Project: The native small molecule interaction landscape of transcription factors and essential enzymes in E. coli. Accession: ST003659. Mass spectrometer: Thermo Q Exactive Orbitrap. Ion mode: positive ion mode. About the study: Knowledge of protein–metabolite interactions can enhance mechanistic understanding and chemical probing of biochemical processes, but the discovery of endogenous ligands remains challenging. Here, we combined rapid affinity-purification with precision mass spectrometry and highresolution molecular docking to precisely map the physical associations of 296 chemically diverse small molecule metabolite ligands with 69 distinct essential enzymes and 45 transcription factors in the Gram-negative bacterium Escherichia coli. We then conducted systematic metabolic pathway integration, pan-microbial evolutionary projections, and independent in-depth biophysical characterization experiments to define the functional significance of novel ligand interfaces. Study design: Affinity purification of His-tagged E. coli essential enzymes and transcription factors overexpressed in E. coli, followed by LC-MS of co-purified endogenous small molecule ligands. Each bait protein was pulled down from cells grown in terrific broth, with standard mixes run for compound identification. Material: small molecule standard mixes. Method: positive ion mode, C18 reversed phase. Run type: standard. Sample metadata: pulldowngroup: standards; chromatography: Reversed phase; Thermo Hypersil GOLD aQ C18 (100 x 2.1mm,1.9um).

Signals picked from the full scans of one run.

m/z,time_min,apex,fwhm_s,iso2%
272.147,2.86,5.8e4,10,-
218.035,2.86,5.1e4,4,-
251.040,2.86,5.0e4,4,-
297.046,2.86,4.8e4,4,-
237.043,2.86,4.6e4,4,-
260.035,2.86,4.3e4,4,-
175.026,2.86,3.9e4,8,-
299.058,2.86,3.6e4,4,-
162.969,2.86,3.2e4,6,-
349.975,2.86,3.1e4,4,-
205.092,2.86,2.8e4,4,-
265.191,2.86,2.3e4,9,-
239.090,2.86,2.2e4,8,-
352.195,2.86,1.9e4,8,-
270.186,2.87,1.3e5,7,-
303.171,2.87,1.1e5,6,-
311.179,2.87,1.0e5,7,-
207.081,2.87,9.8e4,6,-
251.128,2.87,9.7e4,7,-
371.200,2.87,5.5e4,6,-
221.070,2.87,5.4e4,4,-
279.145,2.87,4.2e4,7,-
506.251,2.87,4.1e4,7,-
336.967,2.87,3.8e4,4,-
267.171,2.87,3.7e4,7,-
564.360,2.87,2.9e4,4,-
223.097,2.87,2.4e4,11,-
267.207,2.87,2.2e4,12,-
353.208,2.87,1.8e4,17,-
293.186,2.89,9.7e4,6,-
308.234,2.89,4.7e4,7,-
254.186,2.89,3.2e4,8,-
286.871,2.89,1.9e4,32,-
350.353,2.89,1.7e4,50,-
394.198,2.91,9.0e4,4,-
367.223,2.91,7.4e4,6,-
324.174,2.91,4.2e4,7,-
240.175,2.91,3.5e4,13,-
388.226,2.91,2.7e4,8,-
399.312,2.91,2.4e4,6,-
302.905,2.91,2.2e4,37,-
442.256,2.93,1.8e5,6,-
372.051,2.93,9.6e4,6,-
347.092,2.93,7.5e4,6,-
445.147,2.93,6.7e4,8,-
364.223,2.93,6.3e4,4,-
270.131,2.93,5.7e4,8,-
315.076,2.93,5.0e4,6,-
283.137,2.93,4.7e4,6,-
279.066,2.93,4.3e4,6,-
319.097,2.93,4.1e4,6,-
348.051,2.93,3.6e4,6,-
409.062,2.93,3.1e4,6,-
293.223,2.93,3.0e4,6,-
428.222,2.93,2.4e4,6,-
250.180,2.93,2.1e4,4,-
310.213,2.93,1.8e4,7,-
294.155,2.95,2.3e5,6,-
191.092,2.95,2.0e5,6,-
173.082,2.95,9.8e4,6,-
355.133,2.95,9.7e4,9,-
155.070,2.95,8.5e4,7,-
202.144,2.95,7.4e4,4,-
442.201,2.95,6.8e4,8,-
326.244,2.95,6.2e4,6,-
371.209,2.95,3.8e4,6,-
241.107,2.95,3.7e4,8,-
288.160,2.95,3.0e4,7,-
369.148,2.95,2.7e4,6,-
208.097,2.95,2.5e4,4,-
335.041,2.95,2.3e4,42,-
423.249,2.95,2.0e4,13,-
166.087,2.95,2.0e4,12,-
282.223,2.95,1.7e4,10,-
296.899,2.95,1.7e4,29,-
276.196,2.97,1.9e5,9,-
281.150,2.97,7.4e4,7,-
232.101,2.97,6.6e4,4,-
475.326,2.97,5.6e4,6,-
242.165,2.97,4.7e4,6,-
217.134,2.97,4.4e4,7,-
235.217,2.97,4.1e4,9,-
380.244,2.97,3.4e4,4,-
432.213,2.97,3.1e4,4,-
370.213,2.97,2.8e4,4,-
182.097,2.97,2.4e4,31,-
306.200,2.97,2.1e4,8,-
240.939,2.97,1.7e4,38,-
504.235,2.99,1.4e5,4,-
388.212,2.99,7.8e4,4,-
226.159,2.99,5.9e4,19,-
322.166,2.99,3.9e4,4,-
306.131,2.99,3.9e4,6,-
193.087,2.99,3.7e4,7,-
249.076,2.99,3.6e4,11,-
227.000,2.99,2.9e4,14,-
297.163,2.99,2.9e4,7,-
295.147,2.99,2.4e4,9,-
182.977,2.99,2.3e4,82,-
161.060,2.99,1.9e4,35,-
286.192,3.01,1.6e5,10,-
316.195,3.01,1.1e5,10,-
369.185,3.01,8.9e4,6,-
254.191,3.01,7.8e4,10,-
314.179,3.01,4.9e4,4,-
245.111,3.01,4.6e4,7,-
240.123,3.01,3.4e4,4,-
422.265,3.01,3.0e4,4,-
478.256,3.01,2.9e4,4,-
299.179,3.01,2.6e4,9,-
380.255,3.01,2.5e4,7,-
358.297,3.01,2.4e4,18,-
477.239,3.01,2.4e4,10,-
231.048,3.01,2.0e4,33,-
329.198,3.02,9.9e4,4,-
322.213,3.02,5.7e4,4,-
406.271,3.02,5.2e4,6,-
448.245,3.02,3.1e4,4,-
350.233,3.02,3.1e4,4,-
226.952,3.02,2.6e4,36,-
485.812,3.02,2.5e4,84,-
360.229,3.02,2.0e4,4,-
427.191,3.02,2.0e4,10,-
421.271,3.02,1.9e4,4,-
236.016,3.02,1.8e4,39,-
210.095,3.04,2.7e4,4,-
424.263,3.04,2.7e4,8,-
265.191,3.04,2.7e4,12,-
304.202,3.04,2.3e4,4,-
208.134,3.04,2.1e4,20,-
267.086,3.04,2.0e4,17,-
335.197,3.04,1.7e4,10,-
651.063,3.06,1.8e5,7,-
566.429,3.06,1.4e5,4,-
417.206,3.06,1.4e5,7,-
268.155,3.06,1.1e5,4,-
451.224,3.06,5.3e4,4,-
403.224,3.06,4.9e4,4,-
339.192,3.06,4.8e4,7,-
306.218,3.06,4.3e4,4,-
304.239,3.06,3.6e4,9,-
456.217,3.06,3.5e4,4,-
266.139,3.06,3.2e4,4,-
633.052,3.06,2.5e4,6,-
321.254,3.06,2.3e4,9,-
499.828,3.06,1.8e4,33,-
424.245,3.08,1.5e5,8,-
450.224,3.08,4.4e4,3,-
351.228,3.08,4.2e4,8,-
337.176,3.08,3.4e4,10,-
251.186,3.08,2.9e4,7,-
321.131,3.08,2.2e4,11,-
336.123,3.08,2.1e4,4,-
245.139,3.08,1.9e4,9,-
281.175,3.08,1.9e4,6,-
275.223,3.10,4.0e4,11,-
401.292,3.10,3.7e4,7,-
289.191,3.10,2.6e4,12,-
186.149,3.10,2.0e4,11,-
250.134,3.12,1.1e5,6,-
338.142,3.12,1.1e5,4,-
422.254,3.12,1.0e5,6,-
426.261,3.12,4.2e4,4,-
284.201,3.12,2.6e4,9,-
402.997,3.12,2.5e4,10,-
151.112,3.12,2.0e4,17,-
183.078,3.13,1.5e5,6,-
280.202,3.13,1.5e5,6,-
415.190,3.13,7.9e4,4,-
251.092,3.13,7.3e4,7,-
334.195,3.13,4.4e4,8,-
185.115,3.13,4.2e4,4,-
253.107,3.13,3.7e4,8,-
363.192,3.13,3.5e4,3,-
393.040,3.13,3.2e4,13,-
388.224,3.13,2.7e4,4,-
191.071,3.13,2.6e4,10,-
390.158,3.13,2.5e4,8,-
350.179,3.13,2.4e4,8,-
418.970,3.13,2.2e4,10,-
372.230,3.13,2.2e4,16,-
341.027,3.13,2.1e4,8,-
269.048,3.13,2.1e4,6,-
416.955,3.13,1.9e4,9,-
407.200,3.13,1.8e4,7,-
450.978,3.13,1.7e4,8,-
222.113,3.15,1.1e5,94,-
317.030,3.15,7.5e4,24,-
152.107,3.15,6.0e4,4,-
252.161,3.15,5.9e4,4,-
384.232,3.15,5.8e4,4,-
383.200,3.15,5.4e4,6,-
386.245,3.15,4.2e4,7,-
197.077,3.15,4.0e4,51,-
329.099,3.15,3.8e4,6,-
352.195,3.15,3.1e4,7,-
346.249,3.15,2.9e4,8,-
177.993,3.15,2.6e4,79,-
465.104,3.15,2.5e4,7,-
298.202,3.15,2.2e4,12,-
319.250,3.15,2.1e4,7,-
297.243,3.15,1.9e4,54,-
346.169,3.15,1.8e4,21,-
316.212,3.15,1.7e4,22,-
242.284,3.17,2.2e5,7,-
223.123,3.17,5.5e4,4,-
369.130,3.17,4.9e4,4,-
272.201,3.17,3.8e4,7,-
637.345,3.17,3.6e4,4,-
320.233,3.17,2.5e4,7,-
236.128,3.17,2.3e4,6,-
255.123,3.17,2.2e4,41,-
373.215,3.17,1.9e4,9,-
252.958,3.17,1.8e4,38,-
421.993,3.17,1.7e4,6,-
194.118,3.19,9.1e4,250,-
323.197,3.19,8.8e4,6,-
209.165,3.19,5.8e4,6,-
399.312,3.19,5.8e4,6,-
486.227,3.19,4.9e4,3,-
181.071,3.19,3.0e4,14,-
284.222,3.19,2.2e4,13,-
563.308,3.19,2.1e4,4,-
265.155,3.19,1.9e4,4,-
294.152,3.21,1.1e5,7,-
403.223,3.21,4.5e4,6,-
324.228,3.21,2.8e4,7,-
287.176,3.21,2.4e4,10,-
439.245,3.21,2.3e4,8,-
218.212,3.21,2.3e4,6,-
325.194,3.21,2.0e4,4,-
266.981,3.21,1.8e4,8,-
276.196,3.23,1.9e5,11,-
308.176,3.23,1.8e5,4,-
261.042,3.23,7.8e4,6,-
211.094,3.23,6.6e4,6,-
251.139,3.23,3.6e4,4,-
293.150,3.23,3.2e4,4,-
275.058,3.23,3.1e4,6,-
219.113,3.23,2.9e4,4,-
203.128,3.23,2.4e4,6,-
285.134,3.23,1.8e4,7,-
404.255,3.25,1.9e5,6,-
397.234,3.25,7.2e4,6,-
553.324,3.25,5.3e4,4,-
337.213,3.25,4.4e4,6,-
361.158,3.25,4.2e4,4,-
332.223,3.25,3.3e4,8,-
387.229,3.25,2.3e4,8,-
379.223,3.25,2.0e4,11,-
263.122,3.26,6.7e4,7,-
329.187,3.26,5.3e4,10,-
300.087,3.26,3.7e4,4,-
350.187,3.26,3.6e4,6,-
330.127,3.26,2.6e4,6,-
373.260,3.26,2.4e4,6,-
501.012,3.26,1.9e4,4,-
229.087,3.28,1.2e5,6,-
213.113,3.28,6.1e4,8,-
311.142,3.28,5.0e4,17,-
195.102,3.28,3.7e4,20,-
392.198,3.28,2.9e4,4,-
456.217,3.28,2.6e4,7,-
233.048,3.30,5.5e4,4,-
349.158,3.30,5.4e4,6,-
207.081,3.30,5.3e4,4,-
300.179,3.30,3.4e4,6,-
247.009,3.30,3.1e4,4,-
362.281,3.30,3.0e4,20,-
233.011,3.30,2.9e4,8,-
232.040,3.30,2.8e4,4,-
205.016,3.30,2.4e4,13,-
247.027,3.30,2.0e4,4,-
192.979,3.30,2.0e4,39,-
185.057,3.30,1.7e4,32,-
417.085,3.32,2.2e5,6,-
291.207,3.32,1.7e5,10,-
277.129,3.32,1.6e5,6,-
259.118,3.32,1.4e5,6,-
345.155,3.32,1.3e5,6,-
255.065,3.32,1.0e5,6,-
345.254,3.32,9.0e4,6,-
163.076,3.32,7.8e4,9,-
214.144,3.32,6.1e4,4,-
312.174,3.32,5.4e4,9,-
345.106,3.32,4.1e4,19,-
155.070,3.32,4.1e4,8,-
191.092,3.32,3.5e4,4,-
401.112,3.32,2.9e4,4,-
391.129,3.32,2.5e4,7,-
241.216,3.32,2.3e4,157,-
305.100,3.34,1.7e5,4,-
296.234,3.34,1.3e5,7,-
251.996,3.34,1.2e5,4,-
256.978,3.34,5.6e4,4,-
221.985,3.34,5.0e4,4,-
334.187,3.34,4.6e4,8,-
322.202,3.34,4.1e4,5,-
251.212,3.34,3.7e4,11,-
336.217,3.34,2.9e4,4,-
276.145,3.34,2.9e4,3,-
297.147,3.34,1.8e4,9,-
280.027,3.36,2.2e5,4,-
254.061,3.36,2.0e5,4,-
279.991,3.36,1.7e5,4,-
265.004,3.36,1.6e5,4,-
398.244,3.36,1.6e5,5,-
293.988,3.36,1.3e5,4,-
236.023,3.36,1.2e5,4,-
261.980,3.36,1.2e5,4,-
274.074,3.36,1.1e5,5,-
264.045,3.36,1.1e5,4,-
217.990,3.36,1.1e5,4,-
394.213,3.36,1.1e5,5,-
379.088,3.36,1.0e5,4,-
206.040,3.36,9.9e4,4,-
349.056,3.36,9.8e4,31,-
387.122,3.36,9.0e4,4,-
288.035,3.36,8.9e4,4,-
341.226,3.36,8.7e4,10,-
264.016,3.36,8.7e4,4,-
314.027,3.36,8.5e4,7,-
279.019,3.36,8.4e4,4,-
222.035,3.36,8.2e4,4,-
231.970,3.36,7.3e4,5,-
311.999,3.36,7.1e4,4,-
254.034,3.36,6.9e4,7,-
256.056,3.36,6.8e4,4,-
220.056,3.36,6.6e4,4,-
232.006,3.36,6.4e4,4,-
156.102,3.36,5.8e4,5,-
294.006,3.36,5.7e4,4,-
191.996,3.36,5.6e4,4,-
265.014,3.36,4.8e4,5,-
161.047,3.36,4.5e4,7,-
233.985,3.36,4.3e4,4,-
328.043,3.36,4.2e4,4,-
449.302,3.36,4.2e4,7,-
404.174,3.36,3.4e4,8,-
268.049,3.36,2.7e4,5,-
351.191,3.36,2.6e4,5,-
201.102,3.36,2.1e4,4,-
368.108,3.38,2.1e5,3,-
350.070,3.38,1.7e5,3,-
354.092,3.38,1.2e5,3,-
372.102,3.38,9.5e4,4,-
402.239,3.38,8.5e4,5,-
364.047,3.38,7.1e4,3,-
399.105,3.38,6.0e4,7,-
469.278,3.38,4.9e4,4,-
489.119,3.38,4.0e4,7,-
289.035,3.38,3.1e4,34,-
589.328,3.38,2.9e4,8,-
369.067,3.38,2.2e4,9,-
248.212,3.38,1.9e4,9,-
481.401,3.39,2.3e5,8,-
257.096,3.39,2.2e5,5,-
253.065,3.39,2.2e5,4,-
361.023,3.39,1.7e5,5,-
303.048,3.39,1.7e5,5,-
179.016,3.39,1.6e5,4,-
285.047,3.39,1.4e5,4,-
249.005,3.39,1.4e5,7,-
245.077,3.39,1.4e5,4,-
310.051,3.39,1.4e5,4,-
255.032,3.39,1.4e5,5,-
375.139,3.39,1.3e5,3,-
193.031,3.39,1.3e5,4,-
269.048,3.39,1.1e5,5,-
345.050,3.39,1.1e5,5,-
225.044,3.39,1.1e5,5,-
227.021,3.39,1.0e5,5,-
277.055,3.39,1.0e5,4,-
258.973,3.39,9.9e4,57,-
207.011,3.39,9.2e4,4,-
286.050,3.39,8.2e4,4,-
331.027,3.39,8.1e4,5,-
253.039,3.39,8.1e4,5,-
315.035,3.39,8.1e4,4,-
282.056,3.39,8.0e4,7,-
192.023,3.39,7.9e4,4,-
221.010,3.39,7.9e4,5,-
242.968,3.39,7.8e4,5,-
368.936,3.39,6.9e4,7,-
283.093,3.39,6.8e4,5,-
464.374,3.39,6.7e4,8,-
291.071,3.39,6.0e4,3,-
239.059,3.39,5.5e4,4,-
329.030,3.39,5.3e4,4,-
317.063,3.39,5.2e4,5,-
243.054,3.39,5.1e4,4,-
194.003,3.39,5.1e4,3,-
299.054,3.39,5.0e4,7,-
398.983,3.39,4.8e4,4,-
209.011,3.39,4.8e4,3,-
397.187,3.39,4.7e4,5,-
285.091,3.39,4.6e4,4,-
227.001,3.39,4.6e4,5,-
199.097,3.39,4.4e4,8,-
178.979,3.39,4.3e4,4,-
